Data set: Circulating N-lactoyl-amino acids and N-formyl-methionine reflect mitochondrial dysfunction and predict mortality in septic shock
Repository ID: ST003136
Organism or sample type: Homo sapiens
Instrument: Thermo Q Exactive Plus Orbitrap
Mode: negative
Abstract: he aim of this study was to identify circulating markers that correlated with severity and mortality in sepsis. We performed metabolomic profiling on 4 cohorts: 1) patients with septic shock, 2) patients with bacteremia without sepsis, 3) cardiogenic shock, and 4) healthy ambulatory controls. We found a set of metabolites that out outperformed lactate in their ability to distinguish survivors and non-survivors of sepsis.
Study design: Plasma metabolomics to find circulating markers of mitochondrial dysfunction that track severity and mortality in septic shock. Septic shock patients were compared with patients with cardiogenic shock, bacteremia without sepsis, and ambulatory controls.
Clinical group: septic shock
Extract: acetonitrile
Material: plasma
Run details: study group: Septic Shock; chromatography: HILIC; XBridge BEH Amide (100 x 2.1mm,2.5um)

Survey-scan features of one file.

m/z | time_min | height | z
150.887 | 3.88 | 8.3e5 | -
246.992 | 3.88 | 7.6e5 | 1
132.900 | 3.88 | 5.3e5 | -
201.027 | 3.88 | 5.1e5 | -
276.978 | 3.88 | 4.5e5 | -
307.119 | 3.88 | 4.5e5 | -
303.050 | 3.88 | 4.4e5 | -
220.971 | 3.88 | 3.9e5 | -
158.021 | 3.88 | 3.5e5 | -
154.881 | 3.88 | 3.0e5 | -
115.015 | 3.88 | 3.0e5 | -
213.017 | 3.88 | 2.9e5 | -
219.037 | 3.88 | 2.7e5 | -
305.044 | 3.88 | 2.7e5 | -
294.993 | 3.88 | 2.0e5 | -
195.906 | 3.88 | 2.0e5 | -
263.051 | 3.88 | 1.9e5 | -
371.105 | 3.88 | 1.9e5 | -
147.047 | 3.88 | 1.8e5 | -
308.078 | 3.88 | 1.8e5 | -
254.939 | 3.88 | 1.7e5 | -
117.929 | 3.88 | 1.7e5 | -
525.059 | 3.88 | 1.7e5 | -
235.068 | 3.88 | 1.7e5 | -
222.968 | 3.88 | 1.5e5 | -
159.103 | 3.88 | 1.5e5 | -
300.018 | 3.88 | 1.5e5 | -
214.997 | 3.88 | 1.4e5 | -
153.869 | 3.88 | 1.3e5 | -
627.375 | 3.88 | 1.2e5 | -
200.986 | 3.88 | 1.2e5 | -
275.982 | 3.88 | 1.1e5 | -
261.001 | 3.88 | 1.0e5 | -
110.025 | 3.88 | 1.0e5 | -
186.077 | 3.88 | 9.9e4 | -
128.999 | 3.88 | 9.6e4 | -
176.961 | 3.88 | 9.5e4 | -
159.845 | 3.88 | 9.5e4 | -
157.037 | 3.88 | 9.4e4 | -
825.839 | 3.88 | 9.4e4 | -
138.890 | 3.88 | 9.1e4 | -
527.053 | 3.88 | 8.9e4 | -
221.034 | 3.88 | 8.8e4 | -
275.036 | 3.88 | 8.5e4 | -
168.858 | 3.88 | 7.5e4 | -
482.230 | 3.88 | 7.3e4 | -
155.866 | 3.88 | 7.2e4 | -
156.043 | 3.88 | 7.0e4 | -
259.113 | 3.88 | 6.7e4 | -
277.978 | 3.88 | 6.6e4 | -
293.997 | 3.88 | 6.6e4 | -
373.102 | 3.88 | 6.2e4 | -
87.020 | 3.88 | 6.1e4 | -
173.057 | 3.88 | 6.0e4 | -
301.052 | 3.88 | 4.7e4 | -
110.036 | 3.88 | 4.6e4 | -
279.039 | 3.88 | 3.8e4 | -
152.884 | 3.90 | 8.8e5 | -
84.951 | 3.90 | 7.8e5 | -
210.842 | 3.90 | 5.6e5 | -
270.798 | 3.90 | 5.5e5 | -
199.038 | 3.90 | 5.4e5 | -
208.845 | 3.90 | 4.2e5 | -
173.004 | 3.90 | 4.0e5 | -
525.270 | 3.90 | 3.8e5 | 1
98.967 | 3.90 | 3.7e5 | -
157.027 | 3.90 | 3.3e5 | -
225.113 | 3.90 | 3.2e5 | -
212.839 | 3.90 | 2.9e5 | -
284.775 | 3.90 | 2.8e5 | -
130.957 | 3.90 | 2.4e5 | -
140.913 | 3.90 | 2.0e5 | -
272.795 | 3.90 | 1.9e5 | -
201.035 | 3.90 | 1.9e5 | -
278.975 | 3.90 | 1.7e5 | -
293.176 | 3.90 | 1.5e5 | -
159.024 | 3.90 | 1.3e5 | -
324.762 | 3.90 | 1.3e5 | -
142.910 | 3.90 | 1.1e5 | -
132.954 | 3.90 | 1.0e5 | -
342.733 | 3.90 | 1.0e5 | -
476.183 | 3.90 | 1.0e5 | -
224.819 | 3.90 | 8.2e4 | -
166.861 | 3.90 | 8.2e4 | -
174.077 | 3.90 | 8.1e4 | -
229.048 | 3.90 | 8.1e4 | -
237.066 | 3.90 | 7.7e4 | -
444.674 | 3.90 | 7.5e4 | -
402.689 | 3.90 | 7.3e4 | -
214.836 | 3.90 | 7.3e4 | -
288.769 | 3.90 | 6.7e4 | -
442.677 | 3.90 | 6.7e4 | -
226.996 | 3.90 | 6.3e4 | -
228.813 | 3.90 | 6.2e4 | -
446.671 | 3.90 | 4.9e4 | -
102.038 | 3.90 | 4.5e4 | -
500.636 | 3.90 | 4.2e4 | -
122.976 | 3.90 | 4.0e4 | -
462.645 | 3.90 | 3.6e4 | -
268.801 | 3.92 | 8.6e5 | -
330.919 | 3.92 | 5.0e5 | 1
266.804 | 3.92 | 4.8e5 | -
197.808 | 3.92 | 4.2e5 | -
195.811 | 3.92 | 3.1e5 | -
326.760 | 3.92 | 2.6e5 | -
328.757 | 3.92 | 2.0e5 | -
199.805 | 3.92 | 2.0e5 | -
251.129 | 3.92 | 1.8e5 | -
286.772 | 3.92 | 1.7e5 | -
282.778 | 3.92 | 1.5e5 | -
175.001 | 3.92 | 1.4e5 | -
329.923 | 3.92 | 1.2e5 | -
226.816 | 3.92 | 1.1e5 | -
384.718 | 3.92 | 1.1e5 | -
386.715 | 3.92 | 1.1e5 | -
169.834 | 3.92 | 1.0e5 | -
330.754 | 3.92 | 9.7e4 | -
344.731 | 3.92 | 8.6e4 | -
329.152 | 3.92 | 7.0e4 | -
388.712 | 3.92 | 6.1e4 | -
233.103 | 3.92 | 6.0e4 | -
460.648 | 3.92 | 5.8e4 | -
400.692 | 3.92 | 5.6e4 | -
340.736 | 3.92 | 5.6e4 | -
502.633 | 3.92 | 5.2e4 | -
504.630 | 3.92 | 4.5e4 | -
325.081 | 3.95 | 3.8e5 | 1
229.144 | 3.95 | 2.1e5 | -
399.130 | 3.95 | 1.2e5 | -
99.009 | 3.95 | 1.1e5 | -
167.837 | 3.95 | 8.8e4 | -
130.023 | 3.95 | 7.0e4 | -
134.047 | 3.95 | 4.4e4 | -
346.728 | 3.95 | 4.3e4 | -
560.591 | 3.95 | 3.8e4 | -
160.061 | 3.97 | 3.5e5 | -
401.145 | 3.97 | 1.0e5 | -
172.098 | 3.97 | 7.9e4 | -
184.061 | 3.97 | 5.5e4 | -
143.035 | 3.99 | 2.0e5 | -
74.962 | 3.99 | 8.5e4 | -
132.921 | 3.99 | 7.0e4 | -
309.055 | 3.99 | 5.0e4 | -
134.918 | 3.99 | 4.3e4 | -
214.884 | 3.99 | 3.8e4 | -
212.887 | 3.99 | 3.3e4 | -
131.071 | 4.01 | 5.6e5 | -
167.932 | 4.01 | 7.9e4 | -
443.157 | 4.01 | 5.7e4 | -
181.009 | 4.01 | 4.0e4 | -
209.013 | 4.03 | 3.0e5 | -
124.002 | 4.03 | 3.0e5 | -
613.906 | 4.03 | 2.3e5 | -
197.013 | 4.03 | 1.2e5 | -
250.981 | 4.03 | 1.2e5 | -
164.039 | 4.03 | 1.2e5 | -
230.997 | 4.03 | 1.1e5 | -
121.944 | 4.03 | 1.1e5 | -
685.927 | 4.03 | 9.7e4 | -
434.917 | 4.03 | 7.9e4 | -
172.958 | 4.03 | 5.3e4 | -
227.104 | 4.05 | 8.9e5 | -
239.059 | 4.05 | 7.6e5 | -
133.051 | 4.05 | 7.2e5 | -
319.000 | 4.05 | 5.1e5 | -
182.032 | 4.05 | 3.8e5 | -
225.064 | 4.05 | 3.5e5 | -
320.997 | 4.05 | 3.2e5 | -
119.947 | 4.05 | 3.2e5 | -
241.056 | 4.05 | 2.5e5 | -
204.080 | 4.05 | 2.0e5 | -
376.958 | 4.05 | 1.9e5 | -
249.007 | 4.05 | 1.9e5 | -
378.956 | 4.05 | 1.8e5 | -
371.105 | 4.05 | 1.6e5 | -
119.017 | 4.05 | 1.6e5 | -
525.058 | 4.05 | 1.1e5 | -
283.023 | 4.05 | 1.1e5 | -
127.001 | 4.05 | 1.0e5 | -
436.914 | 4.05 | 1.0e5 | -
334.974 | 4.05 | 9.8e4 | -
442.142 | 4.05 | 7.4e4 | -
398.104 | 4.05 | 6.8e4 | -
144.030 | 4.05 | 6.7e4 | -
336.971 | 4.05 | 6.4e4 | -
265.075 | 4.05 | 6.1e4 | -
394.929 | 4.05 | 6.0e4 | -
373.101 | 4.05 | 6.0e4 | -
139.026 | 4.05 | 5.4e4 | -
91.030 | 4.07 | 5.4e5 | -
429.154 | 4.07 | 5.2e5 | -
116.050 | 4.07 | 5.0e5 | -
285.086 | 4.07 | 4.9e5 | -
487.113 | 4.07 | 4.8e5 | -
541.265 | 4.07 | 2.8e5 | -
303.012 | 4.07 | 2.3e5 | -
142.066 | 4.07 | 1.3e5 | -
279.012 | 4.07 | 1.3e5 | -
343.044 | 4.07 | 1.3e5 | -
156.013 | 4.07 | 1.2e5 | -
227.023 | 4.07 | 1.2e5 | -
308.078 | 4.07 | 1.1e5 | -
307.067 | 4.07 | 6.9e4 | -
216.981 | 4.09 | 5.3e5 | -
147.030 | 4.09 | 4.4e5 | -
288.986 | 4.09 | 4.4e5 | -
277.015 | 4.09 | 3.6e5 | -
92.043 | 4.09 | 2.4e5 | -
270.975 | 4.09 | 2.4e5 | -
89.011 | 4.09 | 2.2e5 | -
88.049 | 4.09 | 1.9e5 | -
262.986 | 4.09 | 1.7e5 | -
339.056 | 4.09 | 1.4e5 | -
277.073 | 4.09 | 1.0e5 | -
428.157 | 4.11 | 8.0e5 | -
263.092 | 4.11 | 8.0e5 | -
367.151 | 4.11 | 7.2e5 | -
314.994 | 4.11 | 4.1e5 | -
424.151 | 4.11 | 4.1e5 | -
217.030 | 4.11 | 3.1e5 | -
335.115 | 4.11 | 2.5e5 | -
359.080 | 4.11 | 2.5e5 | -
291.996 | 4.11 | 2.0e5 | -
217.012 | 4.11 | 1.4e5 | -
154.012 | 4.11 | 1.3e5 | -
273.985 | 4.11 | 1.1e5 | -
399.113 | 4.11 | 1.0e5 | -
238.055 | 4.11 | 9.3e4 | -
135.027 | 4.11 | 7.6e4 | -
171.027 | 4.13 | 9.1e5 | -
71.014 | 4.13 | 8.3e5 | -
196.047 | 4.13 | 6.5e5 | -
227.032 | 4.13 | 6.4e5 | -
185.076 | 4.13 | 6.4e5 | -
93.039 | 4.13 | 6.2e5 | -
356.070 | 4.13 | 5.9e5 | -
246.075 | 4.13 | 5.5e5 | -
174.037 | 4.13 | 4.9e5 | -
74.024 | 4.13 | 4.7e5 | -
207.058 | 4.13 | 4.5e5 | -
222.030 | 4.13 | 4.2e5 | -
147.066 | 4.13 | 3.4e5 | -
781.812 | 4.13 | 3.3e5 | -
746.907 | 4.13 | 3.0e5 | -
296.043 | 4.13 | 2.8e5 | -
89.484 | 4.13 | 2.7e5 | -
114.024 | 4.13 | 2.5e5 | -
88.568 | 4.13 | 2.5e5 | -
427.161 | 4.13 | 1.8e5 | -
327.651 | 4.13 | 1.8e5 | -
220.022 | 4.13 | 1.7e5 | -
144.045 | 4.13 | 1.6e5 | -
99.020 | 4.13 | 1.5e5 | -
207.077 | 4.15 | 9.2e5 | 1
115.020 | 4.15 | 7.9e5 | -
723.883 | 4.15 | 3.8e5 | -
118.031 | 4.15 | 3.1e5 | -
328.151 | 4.15 | 2.3e5 | -
176.002 | 4.15 | 2.2e5 | -
209.067 | 4.15 | 2.1e5 | -
160.040 | 4.15 | 2.0e5 | -
146.061 | 4.15 | 1.7e5 | -
148.991 | 4.15 | 1.0e5 | -
193.071 | 4.17 | 8.1e5 | -
185.043 | 4.17 | 7.7e5 | -
215.054 | 4.17 | 7.2e5 | -
267.108 | 4.17 | 6.5e5 | -
117.056 | 4.17 | 5.6e5 | -
196.082 | 4.17 | 4.8e5 | -
214.077 | 4.17 | 4.7e5 | -
683.911 | 4.17 | 4.4e5 | -
627.375 | 4.17 | 4.1e5 | -
202.068 | 4.17 | 2.8e5 | -
218.064 | 4.17 | 2.6e5 | -
245.064 | 4.17 | 2.1e5 | -
107.051 | 4.17 | 1.8e5 | -
146.983 | 4.17 | 1.7e5 | -
224.027 | 4.17 | 1.4e5 | -
247.063 | 4.17 | 9.3e4 | -
103.006 | 4.19 | 4.2e5 | -
116.972 | 4.19 | 4.0e5 | -
103.047 | 4.19 | 2.9e5 | -
235.045 | 4.19 | 8.8e4 | -
221.006 | 4.21 | 3.9e5 | -
92.065 | 4.21 | 3.3e5 | -
331.033 | 4.21 | 1.0e5 | -
143.108 | 4.21 | 9.5e4 | -
281.248 | 4.21 | 7.7e4 | -
336.657 | 4.23 | 9.4e5 | 2
833.805 | 4.23 | 4.8e5 | -
89.015 | 4.23 | 4.6e5 | -
105.044 | 4.23 | 3.5e5 | -
674.321 | 4.23 | 2.9e5 | 1
294.156 | 4.23 | 1.9e5 | -
93.010 | 4.23 | 1.4e5 | -
249.061 | 4.23 | 8.7e4 | -
190.072 | 4.23 | 8.5e4 | -
171.139 | 4.23 | 7.0e4 | -
285.146 | 4.23 | 5.7e4 | -
965.894 | 4.24 | 8.6e5 | 1
133.050 | 4.24 | 4.5e5 | -
212.090 | 4.24 | 3.8e5 | -
116.072 | 4.24 | 3.4e5 | -
99.009 | 4.24 | 2.5e5 | -
940.925 | 4.24 | 1.8e5 | -
269.054 | 4.24 | 1.3e5 | -
287.990 | 4.24 | 1.1e5 | -
979.935 | 4.24 | 7.5e4 | -
115.921 | 4.24 | 6.4e4 | -
234.976 | 4.24 | 5.4e4 | -
125.024 | 4.24 | 4.2e4 | -
158.082 | 4.26 | 3.0e5 | -
92.876 | 4.26 | 2.0e5 | -
339.166 | 4.26 | 1.6e5 | -
267.090 | 4.26 | 4.4e4 | -
868.888 | 4.28 | 7.0e5 | 1
90.206 | 4.28 | 4.1e5 | -
549.307 | 4.28 | 3.0e5 | -
295.140 | 4.28 | 2.5e5 | -
90.204 | 4.28 | 1.0e5 | -
143.046 | 4.28 | 9.1e4 | -
233.078 | 4.28 | 8.8e4 | -
173.082 | 4.28 | 5.6e4 | -
967.875 | 4.28 | 5.4e4 | -
271.052 | 4.28 | 4.4e4 | -
91.051 | 4.30 | 8.6e5 | -
879.865 | 4.30 | 8.2e5 | -
818.853 | 4.30 | 4.7e5 | 1
906.904 | 4.30 | 4.0e5 | 1
541.266 | 4.30 | 3.3e5 | 1
281.070 | 4.30 | 1.9e5 | -
821.852 | 4.30 | 1.7e5 | -
860.865 | 4.30 | 1.3e5 | -
93.097 | 4.30 | 1.1e5 | -
90.428 | 4.30 | 1.0e5 | -
193.964 | 4.30 | 9.9e4 | -
92.989 | 4.30 | 9.0e4 | -
171.103 | 4.30 | 5.2e4 | -
216.088 | 4.32 | 3.8e5 | 1
153.030 | 4.32 | 3.1e5 | -
895.889 | 4.32 | 3.1e5 | 1
580.112 | 4.32 | 2.7e5 | -
253.108 | 4.32 | 2.3e5 | -
271.155 | 4.32 | 1.5e5 | -
144.030 | 4.32 | 1.1e5 | -
92.975 | 4.32 | 7.5e4 | -
90.317 | 4.32 | 6.9e4 | -
86.431 | 4.32 | 5.3e4 | -
244.059 | 4.32 | 4.1e4 | -
495.224 | 4.32 | 4.1e4 | -
251.113 | 4.34 | 4.3e5 | -
539.250 | 4.34 | 3.8e5 | 1
350.039 | 4.34 | 3.4e5 | -
124.023 | 4.34 | 3.0e5 | -
574.091 | 4.34 | 2.8e5 | 1
168.012 | 4.34 | 2.0e5 | -
410.060 | 4.34 | 1.8e5 | -
227.129 | 4.34 | 1.6e5 | -
160.061 | 4.34 | 1.3e5 | -
394.028 | 4.34 | 1.3e5 | -
550.310 | 4.34 | 8.1e4 | -
306.058 | 4.34 | 5.5e4 | -
393.045 | 4.34 | 5.3e4 | -
157.062 | 4.34 | 3.9e4 | -
352.035 | 4.34 | 3.2e4 | -
212.002 | 4.36 | 5.1e5 | -
256.077 | 4.36 | 2.2e5 | -
412.039 | 4.36 | 1.1e5 | -
139.026 | 4.36 | 1.1e5 | -
96.021 | 4.36 | 1.0e5 | -
208.935 | 4.36 | 1.0e5 | -
294.113 | 4.36 | 7.2e4 | -
98.007 | 4.36 | 6.9e4 | -
146.082 | 4.36 | 6.4e4 | -
527.213 | 4.36 | 4.3e4 | -
102.038 | 4.36 | 4.0e4 | -
254.080 | 4.38 | 6.6e5 | -
146.046 | 4.38 | 4.5e5 | -
613.359 | 4.38 | 2.8e5 | 1
140.010 | 4.38 | 2.4e5 | -
244.082 | 4.38 | 1.8e5 | -
223.061 | 4.38 | 1.3e5 | -
994.956 | 4.38 | 1.2e5 | -
97.005 | 4.38 | 7.0e4 | -
368.049 | 4.38 | 5.7e4 | -
88.049 | 4.38 | 5.7e4 | -
210.932 | 4.38 | 3.9e4 | -
165.005 | 4.40 | 1.7e5 | -
207.087 | 4.40 | 1.3e5 | -
217.052 | 4.40 | 1.1e5 | -
318.997 | 4.40 | 1.0e5 | -
223.009 | 4.40 | 8.9e4 | -
244.094 | 4.40 | 7.2e4 | -
269.139 | 4.40 | 7.1e4 | -
916.864 | 4.40 | 6.9e4 | 1
220.062 | 4.40 | 5.7e4 | -
925.900 | 4.40 | 5.1e4 | -
214.996 | 4.40 | 3.9e4 | -
338.146 | 4.40 | 3.6e4 | -
261.028 | 4.42 | 1.4e5 | -
